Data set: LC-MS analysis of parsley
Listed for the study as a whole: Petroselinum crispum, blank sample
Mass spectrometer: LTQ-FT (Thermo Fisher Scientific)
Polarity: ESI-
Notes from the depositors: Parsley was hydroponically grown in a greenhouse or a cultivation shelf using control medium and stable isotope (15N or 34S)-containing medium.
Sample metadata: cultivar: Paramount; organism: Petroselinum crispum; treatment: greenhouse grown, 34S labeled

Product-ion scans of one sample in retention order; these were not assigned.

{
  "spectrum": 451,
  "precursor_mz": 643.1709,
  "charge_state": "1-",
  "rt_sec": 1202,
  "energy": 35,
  "ms2": [[303.073, 24], [408.006, 10], [479.106, 33], [479.281, 8], [497.118, 15], [502.295, 16], [539.126, 39], [552.516, 20], [613.915, 24], [625.162, 100]]
}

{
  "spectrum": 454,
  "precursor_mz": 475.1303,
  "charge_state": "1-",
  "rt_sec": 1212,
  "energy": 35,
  "ms2": [[126.988, 71], [178.788, 100], [220.767, 74], [259.219, 64], [329.239, 59], [341.667, 64], [356.442, 99], [381.052, 75], [409.247, 85], [446.530, 63]]
}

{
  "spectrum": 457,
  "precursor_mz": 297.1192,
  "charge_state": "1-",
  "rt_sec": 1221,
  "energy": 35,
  "ms2": [[83.870, 17], [84.026, 16], [92.094, 15], [153.923, 19], [161.045, 46], [162.126, 19], [170.008, 17], [179.056, 100], [240.926, 14], [247.033, 16]]
}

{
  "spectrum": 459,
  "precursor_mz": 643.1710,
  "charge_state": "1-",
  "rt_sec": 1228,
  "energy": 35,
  "ms2": [[315.730, 22], [384.727, 16], [502.286, 19], [540.131, 26], [552.519, 53], [581.571, 30], [581.629, 27], [613.907, 56], [625.170, 37], [626.168, 100]]
}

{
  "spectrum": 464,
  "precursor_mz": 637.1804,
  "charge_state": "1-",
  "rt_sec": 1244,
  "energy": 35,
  "ms2": [[337.078, 40], [341.421, 20], [367.745, 19], [394.870, 19], [480.482, 24], [526.205, 34], [552.530, 35], [581.620, 100], [613.927, 98], [627.036, 18]]
}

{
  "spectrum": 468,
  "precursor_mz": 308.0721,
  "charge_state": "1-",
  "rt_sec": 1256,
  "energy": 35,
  "ms2": [[143.046, 4], [210.089, 5], [254.078, 84], [272.089, 100], [290.062, 74]]
}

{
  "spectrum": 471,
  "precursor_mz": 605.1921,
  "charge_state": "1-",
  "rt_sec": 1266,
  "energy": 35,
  "ms2": [[168.066, 25], [267.823, 16], [315.726, 43], [381.113, 14], [542.247, 19], [545.465, 13], [545.851, 16], [552.518, 100], [581.345, 14], [581.597, 99]]
}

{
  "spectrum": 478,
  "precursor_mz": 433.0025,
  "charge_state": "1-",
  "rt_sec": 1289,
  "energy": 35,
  "ms2": [[191.020, 100], [193.819, 20], [243.050, 18], [278.349, 18], [315.715, 29], [319.398, 22], [334.221, 26], [334.842, 19], [393.243, 21], [406.724, 22]]
}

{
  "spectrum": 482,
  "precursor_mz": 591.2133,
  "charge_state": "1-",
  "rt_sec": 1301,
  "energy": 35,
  "ms2": [[204.077, 33], [295.104, 100], [315.724, 46], [315.744, 38], [324.272, 43], [381.045, 33], [552.499, 45], [552.560, 61], [581.583, 84], [581.639, 95]]
}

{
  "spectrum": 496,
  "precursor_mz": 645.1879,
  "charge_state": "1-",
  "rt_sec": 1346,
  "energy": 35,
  "ms2": [[288.802, 20], [315.734, 28], [394.661, 24], [409.289, 36], [495.527, 21], [581.612, 100], [586.502, 14], [587.183, 29], [613.922, 72], [615.178, 24]]
}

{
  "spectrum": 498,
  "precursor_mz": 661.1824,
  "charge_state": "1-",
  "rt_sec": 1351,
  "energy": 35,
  "ms2": [[409.293, 21], [453.127, 10], [471.135, 92], [513.146, 24], [552.547, 12], [567.156, 21], [581.620, 48], [585.168, 60], [613.932, 28], [629.159, 100]]
}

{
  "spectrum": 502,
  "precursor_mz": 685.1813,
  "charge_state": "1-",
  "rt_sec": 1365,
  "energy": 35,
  "ms2": [[248.025, 11], [502.346, 14], [521.114, 25], [552.515, 57], [581.133, 26], [581.593, 58], [652.067, 13], [652.229, 11], [667.174, 100], [668.184, 35]]
}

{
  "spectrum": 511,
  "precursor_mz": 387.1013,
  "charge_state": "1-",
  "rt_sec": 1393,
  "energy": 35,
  "ms2": [[153.056, 33], [197.046, 7], [225.040, 30], [267.051, 19], [341.109, 100]]
}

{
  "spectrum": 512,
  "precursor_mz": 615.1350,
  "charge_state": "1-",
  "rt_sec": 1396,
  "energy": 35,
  "ms2": [[254.078, 29], [272.089, 100], [308.072, 96], [334.862, 21], [342.040, 57], [409.282, 28], [486.094, 41], [502.299, 27], [581.608, 72], [597.132, 24]]
}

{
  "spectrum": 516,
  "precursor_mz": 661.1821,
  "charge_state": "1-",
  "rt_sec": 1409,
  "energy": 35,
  "ms2": [[471.136, 96], [502.292, 17], [513.147, 18], [552.519, 19], [567.160, 24], [581.602, 60], [585.167, 56], [613.912, 18], [629.157, 100], [643.175, 31]]
}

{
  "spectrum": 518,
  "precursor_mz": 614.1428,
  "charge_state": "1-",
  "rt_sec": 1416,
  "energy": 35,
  "ms2": [[272.089, 44], [315.734, 41], [334.865, 52], [340.045, 45], [341.051, 41], [409.281, 86], [552.527, 100], [577.464, 39], [581.243, 27], [581.604, 39]]
}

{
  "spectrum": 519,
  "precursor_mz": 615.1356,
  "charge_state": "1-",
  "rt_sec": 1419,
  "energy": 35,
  "ms2": [[272.089, 32], [308.072, 39], [334.864, 31], [342.040, 36], [409.279, 50], [487.101, 38], [526.175, 35], [552.525, 51], [577.063, 29], [581.602, 100]]
}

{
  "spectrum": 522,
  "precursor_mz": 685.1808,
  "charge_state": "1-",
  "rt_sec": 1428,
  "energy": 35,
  "ms2": [[334.878, 13], [409.290, 14], [521.112, 30], [539.125, 16], [552.543, 22], [581.136, 24], [581.598, 15], [613.933, 35], [625.165, 11], [667.173, 100]]
}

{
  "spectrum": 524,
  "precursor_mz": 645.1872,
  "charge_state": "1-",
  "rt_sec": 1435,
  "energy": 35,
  "ms2": [[307.998, 9], [315.724, 12], [425.008, 10], [453.123, 11], [513.148, 39], [552.516, 25], [567.157, 33], [581.593, 51], [585.169, 100], [613.905, 43]]
}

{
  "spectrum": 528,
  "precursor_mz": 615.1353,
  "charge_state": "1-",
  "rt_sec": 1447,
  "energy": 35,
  "ms2": [[272.089, 81], [308.072, 100], [315.738, 51], [342.041, 54], [409.286, 34], [468.128, 32], [486.095, 41], [502.307, 36], [552.535, 57], [581.620, 51]]
}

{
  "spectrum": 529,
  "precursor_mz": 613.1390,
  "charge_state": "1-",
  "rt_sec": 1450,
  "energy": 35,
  "ms2": [[173.181, 29], [272.089, 37], [315.744, 32], [334.879, 64], [340.043, 55], [366.894, 32], [409.292, 48], [460.456, 37], [484.099, 42], [581.623, 100]]
}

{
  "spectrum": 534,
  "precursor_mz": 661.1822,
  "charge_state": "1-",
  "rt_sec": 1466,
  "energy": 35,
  "ms2": [[453.126, 11], [471.136, 100], [502.309, 13], [513.147, 22], [567.159, 22], [581.615, 34], [585.170, 49], [613.932, 28], [619.166, 11], [629.158, 97]]
}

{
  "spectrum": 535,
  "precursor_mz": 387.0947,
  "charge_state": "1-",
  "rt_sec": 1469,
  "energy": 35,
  "ms2": [[138.032, 7], [153.056, 100], [197.046, 18], [225.041, 99], [259.022, 4], [267.051, 56], [315.737, 6], [327.072, 7], [334.870, 8], [341.109, 95]]
}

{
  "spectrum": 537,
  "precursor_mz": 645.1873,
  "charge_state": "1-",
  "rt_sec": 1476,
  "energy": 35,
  "ms2": [[265.093, 46], [409.287, 43], [442.031, 36], [552.537, 56], [581.618, 100], [586.169, 35], [587.181, 93], [605.193, 85], [613.929, 73], [615.177, 31]]
}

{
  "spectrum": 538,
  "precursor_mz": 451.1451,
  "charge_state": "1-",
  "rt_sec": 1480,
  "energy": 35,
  "ms2": [[167.200, 17], [171.872, 19], [315.742, 41], [316.209, 16], [334.877, 28], [352.826, 14], [373.120, 14], [405.116, 100], [409.295, 62], [441.995, 18]]
}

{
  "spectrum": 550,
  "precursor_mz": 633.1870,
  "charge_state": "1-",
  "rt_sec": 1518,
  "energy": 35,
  "ms2": [[264.095, 20], [348.265, 14], [366.409, 16], [366.679, 14], [442.029, 58], [450.427, 19], [480.364, 21], [529.965, 16], [552.531, 100], [581.613, 54]]
}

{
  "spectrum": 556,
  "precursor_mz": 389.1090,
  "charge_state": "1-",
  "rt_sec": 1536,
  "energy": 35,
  "ms2": [[106.980, 61], [117.014, 61], [117.056, 72], [126.155, 65], [290.729, 79], [291.161, 62], [326.073, 69], [334.856, 57], [334.875, 100], [380.083, 57]]
}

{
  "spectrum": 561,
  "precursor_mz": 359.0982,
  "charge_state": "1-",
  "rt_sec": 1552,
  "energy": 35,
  "ms2": [[103.098, 4], [145.062, 8], [196.216, 5], [312.139, 8], [315.131, 100], [334.853, 8]]
}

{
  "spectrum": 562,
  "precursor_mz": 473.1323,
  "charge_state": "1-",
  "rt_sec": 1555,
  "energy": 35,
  "ms2": [[124.920, 46], [131.884, 45], [154.014, 45], [161.067, 43], [334.873, 72], [381.078, 73], [389.109, 100], [394.784, 46], [396.076, 49], [409.274, 83]]
}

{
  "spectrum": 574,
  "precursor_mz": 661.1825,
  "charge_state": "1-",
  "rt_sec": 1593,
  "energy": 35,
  "ms2": [[246.054, 21], [409.302, 39], [442.026, 30], [471.139, 42], [502.312, 27], [526.200, 36], [541.034, 17], [552.542, 50], [581.615, 100], [629.156, 47]]
}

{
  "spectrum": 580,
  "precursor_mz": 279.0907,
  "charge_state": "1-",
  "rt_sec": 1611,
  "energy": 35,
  "ms2": [[67.931, 66], [112.148, 72], [118.057, 59], [150.967, 100], [153.135, 52], [159.859, 60], [206.133, 81], [220.086, 60], [234.994, 78], [252.739, 58]]
}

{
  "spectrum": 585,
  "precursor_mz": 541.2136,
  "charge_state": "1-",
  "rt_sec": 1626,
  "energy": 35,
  "ms2": [[342.115, 30], [409.266, 33], [411.060, 36], [442.011, 40], [453.146, 37], [470.153, 62], [471.157, 100], [495.210, 31], [504.121, 32], [505.121, 35]]
}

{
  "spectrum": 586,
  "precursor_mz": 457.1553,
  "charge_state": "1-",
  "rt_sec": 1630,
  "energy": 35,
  "ms2": [[119.062, 33], [158.978, 28], [205.125, 30], [255.075, 31], [315.729, 73], [345.286, 51], [381.062, 31], [409.278, 77], [439.460, 57], [442.017, 100]]
}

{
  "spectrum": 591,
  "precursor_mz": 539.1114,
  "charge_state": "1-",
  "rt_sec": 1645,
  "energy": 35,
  "ms2": [[341.111, 22], [373.082, 17], [409.067, 30], [409.272, 15], [452.143, 35], [470.153, 100], [471.156, 21], [502.123, 25], [504.122, 26], [520.099, 58]]
}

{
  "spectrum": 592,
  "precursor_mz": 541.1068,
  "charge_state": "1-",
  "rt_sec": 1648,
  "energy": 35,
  "ms2": [[341.109, 27], [375.079, 32], [409.288, 17], [411.061, 38], [452.143, 31], [470.153, 100], [471.154, 21], [486.109, 22], [504.121, 41], [522.094, 50]]
}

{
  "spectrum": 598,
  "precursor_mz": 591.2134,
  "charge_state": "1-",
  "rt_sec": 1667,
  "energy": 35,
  "ms2": [[230.219, 36], [315.734, 56], [387.018, 38], [409.288, 93], [442.028, 100], [471.833, 28], [472.226, 31], [502.299, 53], [526.156, 32], [526.731, 37]]
}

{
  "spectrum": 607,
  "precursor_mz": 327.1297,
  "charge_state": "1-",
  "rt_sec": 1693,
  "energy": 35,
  "ms2": [[134.887, 6], [147.942, 10], [150.033, 15], [156.154, 5], [156.171, 5], [162.027, 5], [165.000, 7], [165.056, 71], [188.893, 6], [281.124, 100]]
}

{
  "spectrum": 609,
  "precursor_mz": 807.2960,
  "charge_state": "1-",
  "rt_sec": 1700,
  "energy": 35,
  "ms2": [[285.219, 14], [312.912, 17], [315.727, 21], [442.014, 42], [480.078, 12], [502.289, 33], [552.516, 63], [581.596, 100], [690.639, 65], [736.682, 59]]
}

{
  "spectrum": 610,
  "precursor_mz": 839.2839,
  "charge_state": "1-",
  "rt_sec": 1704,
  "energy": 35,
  "ms2": [[237.103, 15], [300.185, 15], [315.724, 23], [323.357, 20], [552.510, 59], [581.589, 100], [683.795, 16], [690.636, 64], [715.822, 14], [736.677, 55]]
}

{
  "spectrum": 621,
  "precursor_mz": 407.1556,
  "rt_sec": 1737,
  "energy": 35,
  "ms2": [[138.119, 37], [138.153, 35], [160.062, 34], [222.097, 61], [262.295, 38], [315.724, 100], [325.012, 58], [362.400, 59], [366.268, 34], [367.756, 38]]
}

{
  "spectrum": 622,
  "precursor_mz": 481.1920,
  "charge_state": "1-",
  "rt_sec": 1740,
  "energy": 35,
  "ms2": [[179.056, 16], [238.146, 6], [361.056, 43], [362.742, 4], [363.166, 100], [367.841, 7], [368.339, 5], [442.007, 22], [442.132, 4]]
}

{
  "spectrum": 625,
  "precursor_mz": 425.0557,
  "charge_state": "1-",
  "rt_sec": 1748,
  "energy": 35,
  "ms2": [[201.003, 100], [216.998, 21], [244.993, 8], [263.003, 76], [343.103, 18], [379.161, 7]]
}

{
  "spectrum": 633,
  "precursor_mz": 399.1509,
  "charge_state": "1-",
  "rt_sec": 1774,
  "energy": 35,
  "ms2": [[109.033, 26], [109.940, 22], [173.067, 22], [201.027, 28], [255.132, 24], [263.099, 40], [265.128, 56], [266.132, 100], [315.722, 36], [381.133, 25]]
}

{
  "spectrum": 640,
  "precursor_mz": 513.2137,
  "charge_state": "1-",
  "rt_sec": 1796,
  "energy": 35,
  "ms2": [[334.686, 4], [340.093, 4], [341.109, 39], [351.129, 23], [425.029, 7], [442.031, 19], [466.756, 4], [467.214, 100]]
}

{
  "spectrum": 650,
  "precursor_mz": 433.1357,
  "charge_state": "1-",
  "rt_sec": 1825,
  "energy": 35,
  "ms2": [[161.045, 6], [240.772, 5], [301.093, 100], [387.113, 85]]
}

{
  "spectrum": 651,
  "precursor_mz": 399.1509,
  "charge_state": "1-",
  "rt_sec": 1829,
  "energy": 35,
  "ms2": [[353.145, 100], [353.182, 9], [363.167, 5]]
}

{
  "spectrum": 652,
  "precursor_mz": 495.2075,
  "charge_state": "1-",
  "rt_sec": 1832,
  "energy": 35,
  "ms2": [[130.902, 44], [183.805, 43], [308.217, 43], [363.166, 100], [379.160, 92], [397.015, 44], [397.106, 45], [411.296, 50], [411.421, 50], [472.068, 55]]
}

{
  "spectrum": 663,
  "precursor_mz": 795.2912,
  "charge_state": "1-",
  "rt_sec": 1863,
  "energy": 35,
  "ms2": [[246.284, 19], [281.056, 17], [289.362, 20], [418.698, 20], [489.899, 21], [580.944, 17], [581.585, 52], [690.628, 100], [721.411, 20], [736.672, 83]]
}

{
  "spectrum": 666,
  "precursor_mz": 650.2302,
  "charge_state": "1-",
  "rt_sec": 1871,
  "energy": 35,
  "ms2": [[218.103, 48], [334.872, 4], [431.120, 100], [526.201, 11], [552.512, 7], [581.587, 14]]
}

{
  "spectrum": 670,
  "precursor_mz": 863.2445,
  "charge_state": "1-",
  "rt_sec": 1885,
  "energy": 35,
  "ms2": [[301.818, 17], [315.719, 21], [394.654, 24], [425.002, 15], [525.925, 17], [526.193, 100], [540.961, 22], [581.579, 86], [680.106, 19], [690.621, 61]]
}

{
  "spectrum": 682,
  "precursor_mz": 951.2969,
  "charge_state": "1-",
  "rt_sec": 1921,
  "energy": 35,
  "ms2": [[315.727, 40], [334.917, 25], [404.225, 25], [409.286, 19], [421.449, 19], [526.195, 21], [552.521, 33], [581.599, 100], [647.539, 18], [690.644, 50]]
}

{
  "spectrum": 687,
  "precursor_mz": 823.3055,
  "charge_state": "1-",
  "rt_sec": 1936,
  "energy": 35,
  "ms2": [[231.035, 15], [253.179, 15], [334.875, 39], [502.306, 36], [526.223, 86], [526.327, 14], [581.613, 100], [690.669, 51], [698.497, 13], [736.707, 63]]
}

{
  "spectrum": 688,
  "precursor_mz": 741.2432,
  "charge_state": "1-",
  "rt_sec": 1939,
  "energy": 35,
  "ms2": [[226.206, 27], [279.960, 32], [334.866, 44], [409.280, 49], [526.221, 35], [552.530, 48], [581.605, 92], [613.918, 73], [690.654, 100], [736.693, 92]]
}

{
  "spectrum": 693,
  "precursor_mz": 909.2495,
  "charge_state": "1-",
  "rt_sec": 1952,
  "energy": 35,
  "ms2": [[282.013, 15], [371.293, 13], [460.436, 20], [526.200, 20], [552.518, 43], [581.599, 100], [601.526, 12], [613.907, 79], [778.951, 13], [782.387, 12]]
}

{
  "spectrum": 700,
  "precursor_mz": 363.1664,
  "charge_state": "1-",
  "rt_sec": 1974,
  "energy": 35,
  "ms2": [[135.954, 25], [142.962, 24], [151.115, 24], [168.858, 21], [168.880, 26], [210.870, 31], [240.226, 48], [322.377, 31], [334.858, 100], [337.037, 25]]
}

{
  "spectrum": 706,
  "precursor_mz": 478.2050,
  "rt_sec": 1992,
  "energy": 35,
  "ms2": [[172.098, 42], [274.818, 33], [299.155, 30], [315.735, 62], [334.870, 100], [346.320, 33], [361.749, 32], [419.160, 58], [436.740, 31], [456.371, 38]]
}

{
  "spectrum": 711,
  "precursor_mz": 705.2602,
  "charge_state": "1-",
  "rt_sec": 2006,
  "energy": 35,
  "ms2": [[381.077, 21], [409.279, 33], [480.486, 31], [526.205, 44], [526.246, 53], [552.543, 59], [581.617, 100], [613.924, 68], [690.625, 37], [690.707, 20]]
}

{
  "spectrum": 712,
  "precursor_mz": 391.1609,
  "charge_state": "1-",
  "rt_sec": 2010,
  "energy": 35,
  "ms2": [[160.146, 57], [270.256, 57], [273.867, 99], [298.675, 61], [314.750, 61], [315.705, 57], [315.712, 58], [315.747, 100], [380.883, 65], [381.177, 60]]
}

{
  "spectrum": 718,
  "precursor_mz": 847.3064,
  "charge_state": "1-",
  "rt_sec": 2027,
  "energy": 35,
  "ms2": [[381.041, 29], [442.017, 35], [526.212, 100], [552.509, 54], [581.572, 41], [581.631, 44], [613.910, 74], [690.678, 35], [736.650, 28], [736.726, 28]]
}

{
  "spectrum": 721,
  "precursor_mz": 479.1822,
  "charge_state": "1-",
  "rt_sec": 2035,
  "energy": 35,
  "ms2": [[193.035, 37], [235.046, 9], [293.087, 10], [334.873, 6], [337.077, 18], [347.171, 84], [363.166, 100], [419.157, 15], [433.243, 9], [461.168, 14]]
}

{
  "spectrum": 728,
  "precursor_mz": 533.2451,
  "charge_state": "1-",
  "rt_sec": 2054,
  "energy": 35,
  "ms2": [[487.240, 100]]
}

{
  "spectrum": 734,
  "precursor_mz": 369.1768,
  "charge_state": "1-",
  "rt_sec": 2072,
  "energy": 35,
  "ms2": [[323.171, 100], [341.087, 35], [343.738, 4]]
}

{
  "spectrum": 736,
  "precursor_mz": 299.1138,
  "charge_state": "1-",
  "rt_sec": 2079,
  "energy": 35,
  "ms2": [[83.044, 11], [83.084, 12], [94.057, 10], [105.125, 11], [116.840, 13], [157.133, 18], [157.142, 10], [191.210, 10], [273.879, 11], [284.032, 100]]
}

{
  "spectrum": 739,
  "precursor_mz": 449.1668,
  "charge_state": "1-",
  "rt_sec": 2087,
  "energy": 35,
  "ms2": [[144.881, 30], [163.119, 29], [276.261, 50], [287.057, 67], [315.727, 59], [352.799, 32], [409.274, 100], [416.361, 31], [425.018, 36], [435.953, 33]]
}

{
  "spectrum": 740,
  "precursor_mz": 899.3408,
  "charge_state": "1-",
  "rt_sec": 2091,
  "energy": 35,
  "ms2": [[291.074, 16], [409.285, 24], [502.295, 27], [526.210, 64], [552.526, 31], [581.602, 100], [613.955, 18], [683.140, 21], [690.661, 34], [736.693, 53]]
}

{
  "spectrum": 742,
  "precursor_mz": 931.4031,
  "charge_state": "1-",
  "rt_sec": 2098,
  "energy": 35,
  "ms2": [[251.155, 23], [417.479, 14], [502.306, 40], [525.842, 14], [526.229, 62], [526.298, 14], [581.617, 100], [613.926, 67], [690.665, 44], [736.704, 66]]
}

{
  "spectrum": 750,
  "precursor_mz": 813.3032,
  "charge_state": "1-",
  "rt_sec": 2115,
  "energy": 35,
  "ms2": [[248.769, 28], [334.876, 32], [493.178, 23], [502.307, 38], [526.248, 35], [552.540, 100], [581.617, 96], [613.931, 40], [690.673, 44], [736.715, 49]]
}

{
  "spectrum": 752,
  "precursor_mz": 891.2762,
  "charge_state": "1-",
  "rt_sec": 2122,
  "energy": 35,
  "ms2": [[276.273, 26], [409.285, 33], [479.241, 22], [526.217, 96], [552.532, 61], [581.606, 100], [613.917, 77], [690.656, 67], [736.698, 56], [775.749, 24]]
}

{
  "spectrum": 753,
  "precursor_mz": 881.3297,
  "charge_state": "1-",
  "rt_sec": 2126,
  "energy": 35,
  "ms2": [[315.738, 23], [334.868, 33], [409.285, 38], [502.295, 36], [526.219, 100], [552.530, 59], [581.610, 91], [613.922, 81], [690.651, 70], [736.703, 61]]
}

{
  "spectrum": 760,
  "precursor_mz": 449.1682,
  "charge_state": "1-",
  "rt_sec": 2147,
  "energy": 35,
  "ms2": [[128.089, 10], [183.929, 12], [185.229, 11], [334.857, 24], [359.172, 24], [385.190, 31], [403.198, 100], [403.318, 11], [409.270, 28], [418.961, 11]]
}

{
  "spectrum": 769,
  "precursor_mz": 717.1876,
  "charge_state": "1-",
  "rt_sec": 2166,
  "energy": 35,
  "ms2": [[222.095, 15], [284.284, 19], [334.855, 41], [425.008, 25], [502.279, 35], [526.197, 90], [568.391, 19], [581.584, 97], [613.897, 100], [690.635, 27]]
}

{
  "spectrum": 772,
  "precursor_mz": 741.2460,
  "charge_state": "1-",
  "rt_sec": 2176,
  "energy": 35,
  "ms2": [[315.713, 34], [334.846, 39], [502.265, 29], [526.182, 90], [552.492, 70], [579.137, 92], [581.570, 100], [613.879, 90], [690.612, 60], [736.647, 58]]
}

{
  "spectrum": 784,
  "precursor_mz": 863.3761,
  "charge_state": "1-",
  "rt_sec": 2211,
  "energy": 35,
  "ms2": [[334.860, 34], [409.273, 42], [442.011, 51], [502.282, 39], [526.204, 100], [552.512, 68], [581.593, 93], [613.902, 72], [690.641, 62], [736.673, 66]]
}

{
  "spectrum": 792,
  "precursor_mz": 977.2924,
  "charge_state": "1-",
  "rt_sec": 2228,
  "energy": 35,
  "ms2": [[441.996, 59], [460.411, 29], [502.266, 39], [526.183, 100], [552.472, 42], [581.595, 43], [613.468, 22], [613.735, 22], [613.883, 60], [736.651, 100]]
}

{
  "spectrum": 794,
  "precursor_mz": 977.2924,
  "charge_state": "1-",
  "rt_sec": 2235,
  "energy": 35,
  "ms2": [[409.283, 25], [441.991, 30], [442.028, 39], [480.426, 27], [502.282, 46], [526.178, 39], [526.228, 45], [552.511, 74], [581.563, 43], [613.900, 100]]
}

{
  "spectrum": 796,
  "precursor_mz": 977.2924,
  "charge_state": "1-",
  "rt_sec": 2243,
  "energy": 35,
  "ms2": [[287.731, 17], [409.258, 54], [441.998, 56], [526.185, 57], [552.496, 62], [581.572, 36], [613.880, 100], [690.615, 64], [692.274, 16], [790.014, 16]]
}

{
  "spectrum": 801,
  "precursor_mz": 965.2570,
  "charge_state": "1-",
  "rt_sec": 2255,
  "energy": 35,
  "ms2": [[314.062, 36], [315.713, 80], [324.000, 44], [334.847, 100], [409.255, 70], [421.449, 36], [441.991, 36], [490.693, 36], [526.155, 51], [526.233, 40]]
}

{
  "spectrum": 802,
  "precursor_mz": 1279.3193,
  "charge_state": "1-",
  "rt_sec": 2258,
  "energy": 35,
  "ms2": [[409.270, 15], [457.525, 15], [526.180, 100], [581.306, 13], [581.567, 93], [613.875, 33], [882.758, 17], [1082.349, 13], [1104.950, 35], [1142.387, 14]]
}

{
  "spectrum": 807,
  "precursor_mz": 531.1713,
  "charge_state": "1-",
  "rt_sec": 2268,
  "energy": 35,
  "ms2": [[166.105, 24], [204.136, 26], [243.248, 18], [409.365, 22], [442.000, 94], [455.440, 24], [464.047, 28], [487.145, 100], [502.262, 32], [526.193, 47]]
}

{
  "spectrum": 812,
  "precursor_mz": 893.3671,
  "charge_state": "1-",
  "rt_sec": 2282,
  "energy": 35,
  "ms2": [[256.981, 19], [315.719, 32], [377.394, 18], [398.199, 21], [502.274, 40], [526.193, 100], [552.505, 49], [581.581, 40], [736.667, 53], [816.924, 17]]
}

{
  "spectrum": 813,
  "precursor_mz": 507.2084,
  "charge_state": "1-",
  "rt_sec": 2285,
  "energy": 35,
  "ms2": [[214.055, 37], [325.294, 5], [375.838, 5], [376.107, 100], [442.012, 9], [448.773, 4], [462.207, 11], [502.279, 10]]
}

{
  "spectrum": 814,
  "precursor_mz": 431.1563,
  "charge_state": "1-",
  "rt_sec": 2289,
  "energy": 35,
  "ms2": [[113.038, 27], [152.012, 45], [251.769, 28], [263.097, 42], [290.791, 45], [297.062, 100], [311.867, 41], [315.072, 48], [315.716, 78], [414.229, 27]]
}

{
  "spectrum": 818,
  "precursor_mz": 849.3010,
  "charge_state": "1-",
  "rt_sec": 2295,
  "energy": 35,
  "ms2": [[334.853, 43], [394.651, 38], [442.009, 65], [512.903, 22], [536.359, 22], [581.591, 79], [613.895, 100], [622.091, 24], [695.918, 38], [736.668, 87]]
}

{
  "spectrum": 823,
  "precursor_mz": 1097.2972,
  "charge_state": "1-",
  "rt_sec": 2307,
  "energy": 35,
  "ms2": [[315.724, 27], [334.867, 34], [368.341, 22], [442.014, 56], [473.259, 29], [526.206, 98], [552.517, 63], [581.594, 100], [613.901, 94], [736.684, 58]]
}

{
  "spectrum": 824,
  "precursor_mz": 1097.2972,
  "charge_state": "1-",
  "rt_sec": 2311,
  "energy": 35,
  "ms2": [[394.655, 25], [442.010, 66], [494.102, 21], [552.509, 100], [581.587, 82], [613.899, 63], [649.424, 22], [736.670, 77], [931.089, 19], [963.390, 19]]
}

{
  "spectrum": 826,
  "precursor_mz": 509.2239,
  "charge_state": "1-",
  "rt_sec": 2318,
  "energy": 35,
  "ms2": [[196.968, 23], [315.713, 27], [315.731, 31], [334.850, 56], [409.279, 25], [435.070, 22], [441.989, 38], [442.026, 36], [463.216, 100], [480.461, 51]]
}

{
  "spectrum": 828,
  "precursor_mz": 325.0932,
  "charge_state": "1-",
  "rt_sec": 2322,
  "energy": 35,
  "ms2": [[119.050, 9], [143.035, 9], [159.030, 16], [161.045, 100], [162.049, 11]]
}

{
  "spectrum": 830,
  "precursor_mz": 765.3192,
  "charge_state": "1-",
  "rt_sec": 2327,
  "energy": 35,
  "ms2": [[288.711, 18], [334.862, 37], [424.195, 14], [442.017, 32], [516.450, 15], [526.209, 42], [552.520, 22], [581.596, 100], [613.907, 64], [736.688, 56]]
}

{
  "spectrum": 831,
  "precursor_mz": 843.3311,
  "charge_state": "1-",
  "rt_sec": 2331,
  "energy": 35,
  "ms2": [[289.940, 24], [315.730, 29], [325.092, 36], [334.861, 51], [526.208, 42], [552.519, 38], [581.598, 100], [613.909, 95], [736.687, 73], [789.307, 46]]
}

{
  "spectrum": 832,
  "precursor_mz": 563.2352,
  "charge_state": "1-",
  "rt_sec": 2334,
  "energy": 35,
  "ms2": [[163.877, 4], [276.255, 4], [334.855, 5], [357.062, 55], [358.065, 100], [359.067, 18], [442.008, 10], [526.199, 21], [544.140, 5]]
}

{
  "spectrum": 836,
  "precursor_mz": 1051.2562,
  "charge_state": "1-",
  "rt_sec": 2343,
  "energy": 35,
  "ms2": [[315.717, 19], [315.724, 21], [442.008, 37], [526.191, 100], [581.583, 97], [613.870, 35], [613.902, 35], [700.235, 22], [736.664, 53], [849.774, 14]]
}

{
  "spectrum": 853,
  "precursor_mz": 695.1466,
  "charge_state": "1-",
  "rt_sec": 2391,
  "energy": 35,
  "ms2": [[332.337, 10], [334.871, 25], [369.898, 11], [409.016, 10], [442.028, 28], [526.221, 100], [552.533, 39], [561.199, 10], [581.655, 11], [613.921, 18]]
}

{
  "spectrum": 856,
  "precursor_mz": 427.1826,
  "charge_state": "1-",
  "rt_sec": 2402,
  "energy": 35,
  "ms2": [[144.161, 85], [172.023, 75], [189.085, 90], [238.997, 73], [356.427, 71], [381.045, 89], [383.191, 100], [394.654, 72], [408.160, 99], [409.133, 71]]
}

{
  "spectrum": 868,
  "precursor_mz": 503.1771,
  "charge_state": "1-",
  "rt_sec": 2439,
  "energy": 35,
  "ms2": [[399.094, 18], [400.097, 57], [401.099, 23], [418.107, 9], [445.173, 5], [474.133, 12], [486.134, 100], [487.136, 42]]
}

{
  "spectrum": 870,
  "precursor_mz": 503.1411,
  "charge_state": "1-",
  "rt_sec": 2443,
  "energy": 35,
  "ms2": [[399.093, 67], [417.104, 10], [473.130, 13], [485.130, 100]]
}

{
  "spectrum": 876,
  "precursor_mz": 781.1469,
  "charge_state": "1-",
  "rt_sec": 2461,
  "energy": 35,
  "ms2": [[407.427, 27], [441.978, 29], [448.908, 27], [480.453, 47], [526.162, 89], [526.211, 87], [552.494, 96], [581.548, 66], [649.953, 50], [690.614, 100]]
}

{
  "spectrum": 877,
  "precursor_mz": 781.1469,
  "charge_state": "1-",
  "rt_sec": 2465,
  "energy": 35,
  "ms2": [[489.106, 13], [490.109, 4], [531.116, 11], [532.120, 4], [693.170, 100], [694.173, 49], [695.176, 9]]
}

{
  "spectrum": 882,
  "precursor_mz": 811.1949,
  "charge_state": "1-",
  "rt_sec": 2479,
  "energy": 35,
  "ms2": [[269.169, 39], [275.087, 47], [315.725, 59], [334.859, 100], [378.687, 36], [490.090, 34], [533.069, 36], [581.556, 42], [608.333, 38], [613.928, 38]]
}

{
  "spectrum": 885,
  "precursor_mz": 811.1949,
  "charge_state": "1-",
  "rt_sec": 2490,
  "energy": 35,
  "ms2": [[519.115, 43], [520.118, 76], [526.187, 6], [561.125, 17], [562.129, 35], [606.157, 10], [723.182, 19], [724.183, 100], [767.168, 13], [768.171, 36]]
}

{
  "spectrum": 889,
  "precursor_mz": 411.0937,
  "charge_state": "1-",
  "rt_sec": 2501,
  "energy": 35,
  "ms2": [[127.979, 89], [180.085, 56], [180.091, 62], [297.330, 70], [315.724, 73], [315.741, 100], [334.858, 86], [334.873, 57], [386.130, 97], [409.294, 67]]
}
